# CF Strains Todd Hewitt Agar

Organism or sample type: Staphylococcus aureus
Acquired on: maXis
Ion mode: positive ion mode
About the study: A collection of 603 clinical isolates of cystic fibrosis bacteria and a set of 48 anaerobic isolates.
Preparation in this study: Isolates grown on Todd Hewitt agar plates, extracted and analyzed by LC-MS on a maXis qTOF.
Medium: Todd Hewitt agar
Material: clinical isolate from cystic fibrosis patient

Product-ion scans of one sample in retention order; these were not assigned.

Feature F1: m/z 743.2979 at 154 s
BEGIN PEAKS
70.9963|0.06
126.0553|0.17
138.0551|0.09
168.0657|0.29
169.0455|0.05
169.0694|0.06
188.0691|0.05
188.1453|0.06
205.0976|0.09
210.0760|0.09
228.0850|0.26
255.2257|0.05
318.1182|1.00
319.1208|0.18
328.1601|0.05
351.0161|0.05
418.2070|0.07
498.5931|0.06
521.2004|0.06
534.2355|0.05
539.2085|0.07
618.1447|0.05
END PEAKS

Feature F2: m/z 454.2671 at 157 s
BEGIN PEAKS
110.0736|0.18
115.0892|0.18
129.0994|0.36
136.0762|0.17
139.0706|0.18
147.0767|0.30
147.0995|0.21
180.0701|0.18
180.0968|0.21
184.9876|0.17
190.0618|0.17
193.0028|0.19
205.0998|0.20
215.1368|1.00
216.1414|0.27
227.1048|0.18
230.1384|0.18
244.1281|0.42
280.0996|0.17
303.0452|0.21
310.1040|0.21
416.2340|0.20
END PEAKS

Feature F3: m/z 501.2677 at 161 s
BEGIN PEAKS
113.0891|0.13
121.0660|0.13
129.1339|0.14
172.0776|0.13
185.1285|0.14
187.1090|1.00
198.0897|0.20
199.0710|0.19
203.1030|0.38
210.0588|0.14
241.0794|0.19
244.1248|0.18
256.1621|0.15
260.1640|0.17
261.1194|0.17
268.1245|0.17
274.0380|0.15
277.1533|0.16
283.0915|0.18
299.1353|0.19
315.1588|0.13
333.0768|0.15
END PEAKS

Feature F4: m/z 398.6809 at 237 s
BEGIN PEAKS
84.0447|0.27
141.1005|0.23
159.0957|0.17
197.1288|0.58
228.1034|0.24
230.1101|0.36
232.0837|0.21
236.1413|0.17
239.1015|0.24
262.1275|0.20
262.1673|0.21
275.1325|0.26
276.1213|0.18
287.1695|0.22
326.1426|1.00
327.1403|0.31
335.1511|0.30
349.1475|0.36
356.1487|0.22
357.1360|0.17
359.1727|0.17
398.6772|0.48
END PEAKS

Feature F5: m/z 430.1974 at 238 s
BEGIN PEAKS
112.0872|0.12
147.0756|0.11
199.1080|0.11
201.1283|0.13
213.0921|0.11
217.1291|0.12
227.1528|0.11
229.1537|0.14
244.1301|0.13
245.1326|0.10
310.1619|0.38
316.1394|0.17
330.1407|0.12
344.1835|0.10
371.6630|0.13
380.6638|1.00
381.1623|0.28
381.6636|0.13
386.1731|0.10
407.1849|0.12
407.6929|0.14
430.1974|0.26
END PEAKS

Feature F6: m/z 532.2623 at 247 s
BEGIN PEAKS
132.1032|0.10
155.0815|0.27
171.1478|0.11
183.1510|0.15
185.1293|0.13
186.1368|0.10
215.1367|0.09
217.1375|0.13
229.1548|1.00
230.1581|0.29
330.1491|0.14
376.2208|0.16
397.2874|0.11
398.2865|0.10
418.7199|0.10
419.1938|0.25
419.7293|0.09
420.1979|0.10
433.1910|0.22
514.2930|0.10
530.2972|0.17
532.2689|0.89
END PEAKS

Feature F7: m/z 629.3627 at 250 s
BEGIN PEAKS
155.0813|0.34
183.1505|0.75
211.1427|0.81
212.0952|0.21
213.1239|0.67
217.1352|0.34
226.1193|0.32
229.1550|0.25
230.1115|0.31
231.1669|0.49
274.1647|0.19
284.1388|0.37
328.2227|1.00
329.2246|0.26
342.1732|0.20
357.2003|0.20
373.2121|0.26
425.2474|0.30
446.2081|0.27
475.2913|0.20
484.2948|0.30
610.3438|0.22
END PEAKS

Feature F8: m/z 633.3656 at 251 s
BEGIN PEAKS
116.0695|0.24
166.0557|0.26
173.1262|0.28
197.1277|0.19
199.1490|0.24
213.1229|1.00
217.1335|0.21
227.1019|0.31
229.1556|0.18
230.1155|0.30
244.1303|0.41
245.1273|0.22
328.2279|0.23
337.2312|0.21
391.2325|0.21
424.2338|0.18
453.2399|0.29
540.2726|0.18
581.3370|0.27
583.3229|0.26
630.3580|0.32
633.3623|0.21
END PEAKS

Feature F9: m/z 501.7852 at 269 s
BEGIN PEAKS
121.9027|0.18
136.0749|0.43
155.0799|0.21
174.1258|0.17
185.1626|0.22
217.1317|0.25
224.1335|0.26
229.1550|1.00
245.1308|0.18
261.1222|0.19
279.9729|0.17
286.1742|0.25
331.1741|0.17
358.2073|0.17
383.2270|0.43
384.2391|0.21
399.2038|0.38
400.2078|0.39
408.1903|0.20
464.2968|0.17
499.1927|0.18
499.7613|0.17
END PEAKS

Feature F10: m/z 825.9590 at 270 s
BEGIN PEAKS
227.1010|0.10
229.1498|0.11
244.1289|0.10
256.3073|0.08
263.1362|0.11
331.1623|0.14
344.1823|0.70
345.1836|0.27
395.2719|0.30
429.2894|0.09
472.2483|0.10
527.2753|0.09
583.3268|0.12
584.3288|0.08
597.3578|0.10
608.3336|0.10
626.3489|0.11
707.4086|0.20
708.3996|0.31
725.4188|1.00
726.4239|0.45
727.4263|0.11
END PEAKS

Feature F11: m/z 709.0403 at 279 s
BEGIN PEAKS
141.1015|0.10
155.1158|0.11
183.1126|0.10
200.1392|1.00
201.1441|0.13
211.1546|0.08
228.1320|0.68
229.1388|0.14
245.1139|0.21
263.1337|0.09
313.7974|0.08
325.1888|0.10
360.1897|0.11
455.2560|0.09
493.2777|0.11
531.2932|0.08
567.3189|0.08
601.6517|0.09
633.3406|0.12
633.6696|0.23
634.6586|0.08
709.0450|0.08
END PEAKS

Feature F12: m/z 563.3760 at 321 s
BEGIN PEAKS
82.9846|0.10
115.0378|0.11
121.0985|0.12
133.0004|0.09
138.0849|0.11
160.0852|0.10
229.1705|0.11
245.1364|0.11
250.9377|0.10
273.0405|0.10
294.0735|0.11
304.0947|0.11
316.9856|0.10
321.2328|0.11
343.8790|0.10
351.1729|0.12
441.9265|0.13
453.9255|0.11
454.0356|0.10
472.9297|0.12
516.3627|0.10
563.3772|1.00
END PEAKS

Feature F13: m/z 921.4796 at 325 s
BEGIN PEAKS
115.0381|0.64
123.9372|0.79
299.1235|0.59
337.1196|0.61
349.2164|0.56
354.1710|0.66
368.9232|0.69
484.6877|0.59
659.2825|0.80
682.0158|0.81
693.0611|0.76
738.9345|0.57
739.0101|0.74
771.1171|0.80
784.4449|0.66
851.7352|0.80
854.1214|0.57
899.4904|1.00
901.0185|0.67
903.0832|0.64
915.8111|0.80
917.5319|0.73
END PEAKS

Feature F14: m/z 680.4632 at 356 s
BEGIN PEAKS
86.0954|0.25
133.0852|0.19
167.0253|0.17
176.0632|0.15
198.0927|0.20
295.1210|0.22
362.8617|0.19
372.9776|0.15
437.1877|0.18
443.2020|0.18
447.0186|0.20
468.9133|0.16
486.8955|0.15
500.8155|0.18
506.0296|0.15
512.9893|0.16
530.2460|0.14
530.9192|0.22
533.1476|0.17
581.2009|0.19
584.5220|0.21
680.4617|1.00
END PEAKS

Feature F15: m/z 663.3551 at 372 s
BEGIN PEAKS
135.0808|0.21
143.1195|0.10
150.0385|0.14
151.0092|0.09
179.0683|0.11
235.1798|0.10
298.1267|0.10
300.2518|0.17
358.8660|0.10
365.1028|0.10
386.9460|0.11
403.0807|0.11
437.1919|0.36
438.1983|0.19
450.3616|0.10
462.9142|0.11
463.9798|0.10
491.5427|0.10
493.1086|0.10
493.2675|0.10
590.3225|0.10
663.3527|1.00
END PEAKS

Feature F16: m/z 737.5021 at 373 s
BEGIN PEAKS
96.9244|0.07
115.0763|0.06
118.0963|0.07
143.1053|0.09
146.0332|0.06
159.0179|0.07
172.9839|0.08
175.1451|0.07
233.1755|0.05
301.1067|0.07
330.9571|0.06
423.1938|0.07
492.9718|0.06
499.0949|0.06
516.1183|0.06
525.8831|0.08
536.8118|0.07
568.9774|0.07
624.9346|0.06
652.5203|0.08
666.9961|0.06
737.4984|1.00
END PEAKS

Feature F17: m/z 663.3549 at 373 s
BEGIN PEAKS
95.0896|0.14
135.0023|0.13
155.0149|0.09
175.0320|0.12
198.9973|0.13
239.0276|0.08
300.2449|0.10
323.1523|0.10
328.9710|0.11
363.0356|0.09
410.9014|0.11
410.9296|0.13
437.1928|0.09
438.1896|0.11
463.5304|0.09
506.5526|0.09
554.8267|0.10
564.9634|0.08
591.0038|0.08
607.0253|0.08
615.7845|0.09
663.3551|1.00
END PEAKS

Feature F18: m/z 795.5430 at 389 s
BEGIN PEAKS
131.0017|0.11
151.0165|0.12
176.1092|0.13
247.0414|0.11
258.1015|0.12
268.9895|0.16
275.0518|0.10
303.0067|0.11
314.2058|0.11
362.2253|0.11
389.0525|0.10
403.7836|0.10
405.9596|0.09
447.7917|0.09
581.0316|0.14
592.1784|0.10
596.0063|0.11
597.9734|0.12
607.3825|0.11
622.8736|0.09
749.9870|0.11
795.5433|1.00
END PEAKS

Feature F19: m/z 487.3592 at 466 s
BEGIN PEAKS
112.9582|0.11
158.9832|0.10
162.0508|0.10
164.9332|0.09
182.9684|0.12
218.9414|0.13
225.1322|0.10
227.0213|0.12
229.1469|0.11
235.0433|0.10
256.1069|0.18
271.2218|0.10
274.0776|0.09
291.1339|0.13
316.0419|0.10
373.1583|0.10
374.9465|0.08
389.0184|0.13
421.1893|0.10
431.2648|0.10
485.3580|0.11
487.3590|1.00
END PEAKS

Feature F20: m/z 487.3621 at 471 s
BEGIN PEAKS
80.9511|0.13
137.1431|0.04
143.0891|0.09
158.9583|0.04
209.1209|0.04
229.0929|0.07
293.0525|0.05
293.9209|0.06
299.1722|0.06
313.1967|0.06
326.0222|0.07
334.9411|0.07
357.1447|0.06
383.8916|0.07
413.1787|0.06
416.1865|0.07
466.8206|0.10
479.2334|0.10
481.5513|0.06
482.1579|0.04
485.3059|0.04
487.3610|1.00
END PEAKS

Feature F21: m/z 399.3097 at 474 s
BEGIN PEAKS
95.0878|0.07
97.0655|0.05
129.0954|0.10
133.1013|0.08
156.1781|0.07
195.0159|0.05
238.0332|0.10
242.2859|0.07
242.9874|0.06
250.2738|0.07
268.8857|0.05
285.1058|0.05
298.8347|0.04
308.2900|0.05
338.2739|0.04
339.3130|0.08
343.2683|0.05
352.3662|0.08
379.3123|0.12
397.1568|0.06
399.3051|1.00
END PEAKS

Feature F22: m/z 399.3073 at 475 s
BEGIN PEAKS
93.0730|0.14
109.1040|0.13
120.8408|0.13
161.0577|0.11
165.0506|0.10
165.1017|0.07
175.8565|0.06
218.0480|0.10
227.1410|0.10
228.9783|0.10
238.8468|0.13
259.9803|0.08
269.8289|0.11
271.0515|0.07
285.1060|0.09
310.3180|0.06
311.3169|0.09
334.1625|0.06
352.3553|0.08
365.0809|0.11
399.3079|1.00
END PEAKS

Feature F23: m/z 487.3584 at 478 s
BEGIN PEAKS
80.9491|0.14
125.0973|0.12
132.1032|0.12
146.0334|0.12
146.9983|0.11
154.9631|0.09
171.1067|0.09
178.8930|0.13
185.8945|0.11
199.1377|0.13
211.1202|0.11
244.8657|0.09
329.2454|0.13
335.0238|0.10
354.8969|0.11
371.1754|0.09
377.2475|0.09
417.2689|0.14
420.2426|0.13
447.1363|0.10
485.3704|0.09
487.3569|1.00
END PEAKS

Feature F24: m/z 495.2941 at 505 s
BEGIN PEAKS
125.1375|0.17
130.9998|0.14
141.0725|0.15
152.9850|0.14
165.9457|0.16
175.1271|0.16
185.0835|0.30
251.0924|0.17
296.3487|0.15
320.1190|0.16
323.1959|0.17
340.3945|0.16
363.1716|0.23
391.2604|0.19
427.3517|0.16
433.2899|0.14
434.2505|0.15
435.2619|0.23
436.2744|0.18
477.7195|0.15
493.2770|0.70
495.2943|1.00
END PEAKS

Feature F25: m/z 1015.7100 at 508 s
BEGIN PEAKS
191.0249|0.10
240.2339|0.11
277.1429|0.11
353.2673|0.11
354.0807|0.09
354.2844|0.12
391.9795|0.09
418.9759|0.10
444.3073|0.10
619.0547|0.15
642.8019|0.12
644.7691|0.11
663.4020|0.12
680.4167|0.13
681.5944|0.10
685.4377|1.00
685.5861|0.15
686.4430|0.14
687.4431|0.14
688.4415|0.13
794.6099|0.10
808.2854|0.11
END PEAKS

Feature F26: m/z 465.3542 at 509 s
BEGIN PEAKS
117.0746|0.09
119.0857|0.10
133.0852|0.15
185.0985|0.09
185.9975|0.07
202.0743|0.08
231.2064|0.11
240.1632|0.10
241.0790|0.10
254.2439|0.07
321.1437|0.13
329.3283|0.07
331.2322|0.12
353.2248|0.17
353.2734|0.07
354.1894|0.07
356.2388|0.12
365.1905|0.15
396.9030|0.18
424.1557|0.08
430.4057|0.08
465.3505|1.00
END PEAKS

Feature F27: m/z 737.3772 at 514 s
BEGIN PEAKS
84.0766|0.12
113.1357|0.12
164.0128|0.10
180.1611|0.11
184.0862|0.12
185.1718|0.11
195.1244|0.12
208.9453|0.10
260.1695|0.12
365.2291|0.12
429.2112|0.14
444.2411|0.11
522.3571|0.14
543.3965|0.11
577.5062|0.12
679.4167|1.00
679.7079|0.11
680.4235|0.45
734.3542|0.10
734.6487|0.11
735.4930|0.12
737.3824|0.16
END PEAKS

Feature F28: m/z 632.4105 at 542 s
BEGIN PEAKS
169.0921|0.11
193.0855|0.10
216.9159|0.11
217.1121|0.12
251.0986|0.10
255.1813|0.10
267.1508|0.10
309.1453|0.09
348.1394|0.15
404.2154|0.11
408.1577|0.10
460.2689|0.16
471.2103|0.09
520.2935|0.21
561.3262|0.11
572.3866|0.15
572.9771|0.10
606.9666|0.12
629.4232|0.21
630.4181|0.13
630.5429|0.09
632.4101|1.00
END PEAKS

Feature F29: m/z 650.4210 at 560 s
BEGIN PEAKS
115.0765|0.20
174.1313|0.18
215.1660|0.18
244.8407|0.16
284.1508|0.16
286.1742|0.16
298.1581|0.15
305.1635|0.17
307.1706|0.15
334.1513|0.16
335.1514|0.15
344.1651|0.30
387.2346|0.18
397.2836|0.17
419.0944|0.15
508.4013|0.15
561.3788|0.16
568.4197|0.27
569.4525|0.15
590.4047|0.29
593.1814|0.18
650.4218|1.00
END PEAKS

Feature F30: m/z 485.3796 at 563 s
BEGIN PEAKS
107.0847|0.08
132.1010|0.08
162.0102|0.08
176.0647|0.23
182.8902|0.14
184.8905|0.20
189.1286|0.10
199.0930|0.09
203.0280|0.13
210.0501|0.11
256.1735|0.10
262.2674|0.09
283.1758|0.10
283.2661|0.11
343.1506|0.08
374.2152|0.08
385.1461|0.08
427.3185|0.08
460.4249|0.08
467.3611|0.09
483.3101|0.09
485.3781|1.00
END PEAKS

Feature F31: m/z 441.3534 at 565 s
BEGIN PEAKS
84.0764|0.09
115.0699|0.09
120.0813|0.11
123.0401|0.09
125.0184|0.11
184.8821|0.06
215.0870|0.06
268.0775|0.08
271.1066|0.11
283.2656|0.08
297.1631|0.08
304.1846|0.07
311.3197|0.06
357.1359|0.06
372.3134|0.10
375.1573|0.07
377.2510|0.08
385.2274|0.08
399.2388|0.05
438.5101|0.09
439.3389|0.05
441.3522|1.00
END PEAKS

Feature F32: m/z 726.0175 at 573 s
BEGIN PEAKS
115.0763|0.04
117.0930|0.05
157.1010|0.03
167.1280|0.03
185.1200|0.03
189.1174|0.03
208.8558|0.03
215.1484|0.04
258.1592|0.03
302.2063|0.03
317.2580|0.04
362.1537|0.03
387.8735|0.04
607.3988|0.03
664.4557|0.04
669.8076|0.03
685.4349|1.00
686.4390|0.41
687.4338|0.16
688.4536|0.03
723.4111|0.05
723.4570|0.03
END PEAKS

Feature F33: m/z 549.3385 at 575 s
BEGIN PEAKS
85.0289|0.24
91.0566|0.23
119.0532|0.24
137.0587|0.41
163.0415|0.23
165.0558|1.00
176.0698|0.23
179.1111|0.23
183.0631|0.75
184.8903|0.29
211.1837|0.25
266.1349|0.32
330.1838|0.24
376.1821|0.83
377.1949|0.42
387.3296|0.26
489.3261|0.30
490.3272|0.33
525.0495|0.26
546.3676|0.82
547.3738|0.64
549.3381|0.82
END PEAKS

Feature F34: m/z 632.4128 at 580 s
BEGIN PEAKS
133.0873|0.16
205.1224|0.44
248.1264|1.00
254.7528|0.17
266.1389|0.68
267.1430|0.22
284.1497|0.30
293.1706|0.62
295.0865|0.16
305.1716|0.29
319.1838|0.25
329.2472|0.20
430.3765|0.15
460.2671|0.35
461.2421|0.18
477.3193|0.28
491.3287|0.22
550.3358|0.15
571.4030|0.18
572.3854|0.16
629.5182|0.22
632.4103|0.73
END PEAKS

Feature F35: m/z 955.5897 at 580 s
BEGIN PEAKS
158.1267|0.17
207.1327|0.13
281.1583|0.13
288.1901|0.18
289.1942|0.22
290.2641|0.15
301.7003|0.16
311.9899|0.17
337.0898|0.14
350.8113|0.14
387.2824|0.14
487.1232|0.13
537.3876|0.14
560.4034|0.15
564.4531|0.12
591.3420|0.14
644.4913|0.14
646.4480|0.13
762.4239|0.15
772.4909|0.13
953.3403|0.13
955.5880|1.00
END PEAKS

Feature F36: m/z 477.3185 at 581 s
BEGIN PEAKS
95.0839|0.12
106.0177|0.15
132.9844|0.12
153.0553|0.39
161.0955|0.12
171.0690|0.13
173.0784|0.14
174.1104|0.15
178.1601|0.13
225.0396|0.12
253.0965|0.12
306.1820|0.14
311.3024|0.24
324.3440|0.14
365.1492|0.13
365.1956|0.44
366.1958|0.12
386.4425|0.15
418.8301|0.17
474.2929|0.15
475.3206|0.16
477.3187|1.00
END PEAKS

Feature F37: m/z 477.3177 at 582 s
BEGIN PEAKS
119.0878|0.11
119.9136|0.10
123.1107|0.12
128.1438|0.12
137.1007|0.10
153.0552|0.30
153.1888|0.09
155.0669|0.09
171.0592|0.10
203.1778|0.10
208.1337|0.10
211.1084|0.10
248.2522|0.10
305.1851|0.12
311.2840|0.10
349.2716|0.09
365.1940|0.34
366.1956|0.17
367.2026|0.15
457.3155|0.12
475.2745|0.16
477.3161|1.00
END PEAKS

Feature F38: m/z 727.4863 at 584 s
BEGIN PEAKS
95.0488|0.03
97.1123|0.03
186.1193|0.03
200.1233|0.03
203.1295|0.03
233.1811|0.03
306.1659|0.04
324.1743|0.05
361.2118|0.07
366.1929|0.05
380.2219|0.05
388.2977|0.03
552.3351|0.03
555.3368|0.03
560.3909|0.05
685.3579|0.03
685.4340|1.00
686.4368|0.54
686.5335|0.03
687.4386|0.15
703.4382|0.04
727.4850|0.09
END PEAKS

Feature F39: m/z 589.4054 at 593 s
BEGIN PEAKS
63.9177|0.10
134.0709|0.08
199.1301|1.00
200.1328|0.17
216.1352|0.08
226.1203|0.08
240.1602|0.08
245.1832|0.08
285.1360|0.09
309.1702|0.08
379.2658|0.11
411.3332|0.08
413.2670|0.18
414.2665|0.11
425.3235|0.09
447.2878|0.10
523.3840|0.08
527.3892|0.13
536.9277|0.10
571.5084|0.08
587.3470|0.11
587.4434|0.10
END PEAKS

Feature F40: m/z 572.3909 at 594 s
BEGIN PEAKS
105.0762|0.15
149.0616|0.16
177.0871|0.21
202.1223|0.30
230.1157|0.19
248.1254|0.22
249.1337|0.17
266.1389|0.20
277.2659|0.14
317.1761|0.31
400.2510|0.38
401.2481|0.15
402.3041|0.13
413.2587|0.20
414.2746|0.21
417.2033|0.16
460.2687|0.30
461.2645|0.16
512.3659|0.14
514.4093|0.14
569.4314|0.34
572.3922|1.00
END PEAKS

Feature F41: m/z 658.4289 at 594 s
BEGIN PEAKS
111.0772|0.12
138.1084|0.14
233.1757|0.12
234.1694|0.12
248.1637|0.16
265.0759|0.12
266.1677|0.11
276.8820|0.11
298.1378|0.11
308.1681|0.14
322.2352|0.14
391.2250|0.12
413.2655|0.22
453.9473|0.12
486.2911|0.11
517.3532|0.12
578.4541|0.13
591.3918|0.11
599.4298|0.13
655.4682|0.45
656.4501|0.21
658.4288|1.00
END PEAKS

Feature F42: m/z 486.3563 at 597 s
BEGIN PEAKS
102.0902|0.11
136.0813|0.08
183.1327|0.11
189.0170|0.10
191.1108|0.10
216.7734|0.10
220.9702|0.10
244.0920|0.09
256.2664|0.08
257.2698|0.09
262.1068|0.26
269.2582|0.10
285.8456|0.09
315.1066|0.09
336.8249|0.09
344.2645|0.09
374.2318|0.18
375.1551|0.10
375.2349|0.18
429.2744|0.09
483.3667|0.10
486.3586|1.00
END PEAKS

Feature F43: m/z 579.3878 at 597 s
BEGIN PEAKS
127.1135|0.06
157.1240|0.06
217.1130|0.06
223.1386|0.06
235.1351|0.06
249.0715|0.07
282.2840|0.06
292.0258|0.06
294.9547|0.07
299.2240|0.06
313.1581|0.06
348.1854|0.06
373.1927|0.06
393.2139|0.06
465.2468|0.17
467.2646|0.23
523.3291|0.09
576.5352|0.06
576.9024|0.09
577.3681|0.29
577.4265|0.09
579.3855|1.00
END PEAKS

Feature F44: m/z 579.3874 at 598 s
BEGIN PEAKS
138.0150|0.06
165.0842|0.07
176.0676|0.06
225.1859|0.06
266.1613|0.07
283.2630|0.07
296.3317|0.06
355.1298|0.12
416.2348|0.06
445.2433|0.08
448.3654|0.06
467.2633|0.12
467.3142|0.07
518.4211|0.06
521.2811|0.09
523.3274|0.11
525.3467|0.06
553.3307|0.06
559.3231|0.07
567.7988|0.06
577.3724|0.33
579.3879|1.00
END PEAKS

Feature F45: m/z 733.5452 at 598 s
BEGIN PEAKS
87.0455|0.09
89.0609|0.06
117.1007|0.08
133.1290|0.06
156.1112|0.06
184.0752|0.07
215.1400|0.07
237.2826|0.07
308.3008|0.06
313.2722|0.06
356.1513|0.06
357.1819|0.06
430.2828|0.06
458.1248|0.06
542.3916|0.06
547.6638|0.06
561.4313|0.06
589.5226|0.06
591.5332|0.17
591.6290|0.10
720.4255|0.06
733.5428|1.00
END PEAKS

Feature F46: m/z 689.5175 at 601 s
BEGIN PEAKS
108.0889|0.06
145.0837|0.07
168.0676|0.07
201.1149|0.06
211.0632|0.08
234.1175|0.08
238.1436|0.06
307.9795|0.07
335.2097|0.07
447.1661|0.06
498.3481|0.11
551.5110|0.10
552.5052|0.10
574.3206|0.07
580.3566|0.10
610.4642|0.08
632.4484|0.18
686.4428|0.14
686.5817|0.09
687.4355|0.12
687.4844|0.07
689.5176|1.00
END PEAKS

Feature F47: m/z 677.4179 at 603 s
BEGIN PEAKS
80.9473|0.16
117.0964|0.16
162.0455|0.16
193.0875|0.19
195.1014|0.18
199.1321|0.17
206.0985|0.17
215.1630|0.20
237.0707|0.24
239.0902|0.45
312.1659|0.16
313.2486|0.16
445.2681|0.16
495.2545|0.26
505.2757|0.23
551.3300|0.29
565.2886|0.24
607.3953|0.19
617.3994|0.16
674.4564|0.26
675.4579|0.46
677.4120|1.00
END PEAKS

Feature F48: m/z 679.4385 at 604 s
BEGIN PEAKS
141.0673|0.11
165.0885|0.14
175.0778|0.11
193.0827|0.13
202.9707|0.11
221.0768|0.19
239.0905|0.26
255.0850|0.15
269.1526|0.16
311.1630|0.15
313.1623|0.12
313.2006|0.15
369.2268|0.12
496.2621|0.18
551.3316|0.12
577.4606|0.19
607.4074|0.12
608.3774|0.18
619.4163|0.21
674.1202|0.15
677.4138|0.54
679.4387|1.00
END PEAKS

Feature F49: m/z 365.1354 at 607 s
BEGIN PEAKS
90.9770|0.65
121.1031|1.00
235.1406|0.61
254.1221|0.46
282.8145|0.46
286.2448|0.42
318.3322|0.73
END PEAKS

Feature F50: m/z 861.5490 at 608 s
BEGIN PEAKS
149.0593|0.13
219.1744|0.09
415.1739|0.76
416.1780|0.26
471.2356|0.74
472.2373|0.44
527.2995|1.00
528.2994|0.33
563.2276|0.24
564.2281|0.12
581.2388|0.33
582.2397|0.20
583.3586|0.09
619.2875|0.24
620.2870|0.11
621.2875|0.08
637.2989|0.18
638.2974|0.10
675.3515|0.16
731.4070|0.19
732.4120|0.09
861.5497|0.18
END PEAKS

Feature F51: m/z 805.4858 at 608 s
BEGIN PEAKS
107.0515|0.08
219.1761|0.10
229.1582|0.07
415.1738|1.00
416.1776|0.21
434.1829|0.08
471.2366|0.64
472.2414|0.14
473.2382|0.07
527.2988|0.54
528.3058|0.22
563.2253|0.23
564.2308|0.08
581.2326|0.11
583.3473|0.09
619.2864|0.11
621.2968|0.07
675.3480|0.12
676.3555|0.08
731.4128|0.14
732.4269|0.10
787.4879|0.07
END PEAKS

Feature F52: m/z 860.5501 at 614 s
BEGIN PEAKS
175.1428|0.08
203.1443|0.09
204.1371|0.08
242.2723|0.09
267.8894|0.08
332.1958|0.08
349.3021|0.10
352.1837|0.09
360.1862|0.13
420.1862|0.09
440.8663|0.08
450.0674|0.08
528.2803|0.09
545.1589|0.10
614.3365|0.10
800.5210|0.09
832.3709|0.09
856.3719|0.09
857.1924|0.09
858.0826|0.08
858.5275|0.10
860.5505|1.00
END PEAKS

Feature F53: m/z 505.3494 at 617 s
BEGIN PEAKS
127.1537|0.34
147.0757|0.20
151.0170|0.19
179.1433|0.20
184.8871|0.35
245.0995|0.17
246.1806|0.19
281.0558|0.24
281.0991|0.41
286.0707|0.19
338.9803|0.21
351.3599|0.17
393.2183|0.59
432.2438|0.19
448.3907|0.24
457.3124|0.20
458.2354|0.26
476.2131|0.24
487.4362|0.20
502.3168|0.20
503.2849|0.66
505.3430|1.00
END PEAKS

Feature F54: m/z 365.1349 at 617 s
BEGIN PEAKS
82.0691|0.40
129.8825|0.51
135.0026|0.91
136.0835|0.53
162.0483|1.00
183.1889|0.32
214.2429|0.49
247.9711|0.38
319.2234|0.62
324.3263|0.56
325.2040|0.32
326.3414|0.69
349.3320|0.43
363.3170|0.60
END PEAKS

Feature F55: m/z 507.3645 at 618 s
BEGIN PEAKS
135.0025|0.15
146.9092|0.15
152.0691|0.15
171.1458|0.19
184.9851|0.14
261.1867|0.13
282.2709|0.25
293.0280|0.16
303.8350|0.18
311.0817|0.14
362.1882|0.17
371.1674|0.13
393.2169|0.45
395.2373|0.27
425.2088|0.14
428.0461|0.15
458.2705|0.14
499.1090|0.14
504.2856|0.16
505.2858|0.21
505.3387|0.20
507.3608|1.00
END PEAKS

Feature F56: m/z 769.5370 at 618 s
BEGIN PEAKS
132.1170|0.17
149.1319|0.16
175.1401|0.14
215.2127|0.13
221.1410|0.13
316.6603|0.13
332.1485|0.39
334.1675|0.24
351.1657|0.16
352.1753|0.15
355.0619|0.14
390.2148|0.14
421.2522|0.19
430.2931|0.16
478.3316|0.20
495.3279|0.14
499.2067|0.13
570.4444|0.14
604.5308|0.13
605.4033|0.13
767.5172|0.14
769.5347|1.00
END PEAKS

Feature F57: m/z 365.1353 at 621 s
BEGIN PEAKS
57.0094|0.65
80.9474|0.37
93.0691|0.73
117.0942|0.70
162.0610|0.82
162.1319|0.79
167.1156|0.52
183.1856|0.85
184.1832|0.66
184.8934|0.48
188.0641|1.00
199.9637|0.90
224.7745|0.62
239.1451|0.76
279.0565|0.69
281.9564|0.58
305.1599|0.55
347.1619|0.62
347.2063|0.63
349.3246|0.51
363.1655|0.82
END PEAKS

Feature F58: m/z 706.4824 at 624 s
BEGIN PEAKS
130.1603|0.16
131.1656|0.13
132.0986|0.13
190.9040|0.13
228.0883|0.13
257.0679|0.12
265.0947|0.13
312.2358|0.17
321.2788|0.16
336.1405|0.16
336.1816|0.13
351.7279|0.15
356.2198|0.16
433.2558|0.12
475.3172|0.13
481.2748|0.13
495.2740|0.19
499.2637|0.13
607.3807|0.16
625.3918|0.13
646.4608|0.22
706.4793|1.00
END PEAKS

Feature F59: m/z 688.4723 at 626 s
BEGIN PEAKS
177.1181|0.18
228.0938|0.20
251.0850|0.24
258.1650|0.18
264.1516|0.39
281.1578|0.18
327.9975|0.18
391.2877|0.20
423.7534|0.20
436.9828|0.23
476.3498|0.19
514.3063|0.22
519.3501|0.19
602.4532|0.27
626.4411|0.40
628.4396|0.20
632.4547|0.37
685.4349|0.72
686.1261|0.19
686.4525|0.65
686.5276|0.21
688.4686|1.00
END PEAKS

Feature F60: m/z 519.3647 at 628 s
BEGIN PEAKS
97.0615|0.13
121.0461|0.13
137.1380|0.17
149.0201|0.15
167.9953|0.15
169.1283|0.15
188.0663|0.14
189.1693|0.14
207.1755|0.18
211.0247|0.13
282.3163|0.13
329.0360|0.14
344.7715|0.13
363.1652|0.21
407.2368|0.60
408.2488|0.13
431.3134|0.13
516.4121|0.16
516.4754|0.13
517.3593|0.24
517.4329|0.16
519.3664|1.00
END PEAKS
